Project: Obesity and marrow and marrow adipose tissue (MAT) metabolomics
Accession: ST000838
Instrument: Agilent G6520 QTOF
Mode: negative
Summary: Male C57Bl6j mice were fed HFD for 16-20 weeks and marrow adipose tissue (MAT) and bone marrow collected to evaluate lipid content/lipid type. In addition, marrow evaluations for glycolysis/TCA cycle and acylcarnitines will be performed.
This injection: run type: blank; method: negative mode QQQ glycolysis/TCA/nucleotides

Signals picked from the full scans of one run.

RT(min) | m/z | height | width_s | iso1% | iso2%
11.34 | 311.908 | 5.2e2 | 8 | - | -
11.34 | 303.230 | 5.1e2 | 13 | - | -
11.34 | 499.273 | 3.2e2 | 11 | - | -
11.37 | 250.979 | 7.4e2 | 6 | - | -
11.39 | 585.346 | 7.4e2 | 5 | - | -
11.39 | 389.116 | 4.4e2 | 7 | - | -
11.41 | 501.264 | 6.7e2 | 45 | - | -
11.41 | 421.224 | 6.0e2 | 9 | - | -
11.41 | 663.342 | 3.9e2 | 24 | - | -
11.42 | 198.955 | 7.4e2 | 57 | - | -
11.42 | 110.899 | 7.0e2 | 82 | - | -
11.44 | 257.933 | 4.7e2 | 23 | - | -
11.46 | 331.104 | 7.1e2 | 22 | - | -
11.46 | 167.022 | 4.4e2 | 9 | - | -
11.46 | 474.242 | 4.2e2 | 8 | - | -
11.47 | 329.092 | 7.5e2 | 22 | - | -
11.47 | 503.273 | 6.1e2 | 9 | - | -
11.47 | 227.203 | 6.0e2 | 46 | - | -
11.47 | 444.246 | 4.4e2 | 8 | - | -
11.47 | 193.055 | 4.1e2 | 8 | - | -
11.47 | 268.803 | 3.8e2 | 17 | - | -
11.49 | 341.038 | 6.7e2 | 9 | - | -
11.49 | 431.178 | 3.6e2 | 11 | - | -
11.49 | 211.931 | 3.3e2 | 12 | - | -
11.51 | 486.252 | 6.5e2 | 43 | - | -
11.51 | 531.289 | 6.1e2 | 17 | - | -
11.51 | 280.238 | 4.9e2 | 19 | - | -
11.51 | 171.139 | 3.7e2 | 6 | - | -
11.51 | 516.282 | 3.6e2 | 8 | - | -
11.52 | 119.033 | 6.6e2 | 11 | - | -
11.52 | 304.062 | 6.2e2 | 13 | - | -
11.52 | 269.248 | 4.2e2 | 16 | - | -
11.54 | 486.256 | 6.6e2 | 23 | - | -
11.54 | 208.072 | 4.0e2 | 14 | - | -
11.55 | 316.062 | 7.3e2 | 27 | - | -
11.55 | 261.057 | 6.1e2 | 22 | - | -
11.55 | 358.158 | 3.9e2 | 14 | - | -
11.57 | 317.093 | 6.1e2 | 10 | - | -
11.57 | 585.340 | 4.8e2 | 15 | - | -
11.57 | 155.865 | 4.5e2 | 8 | - | -
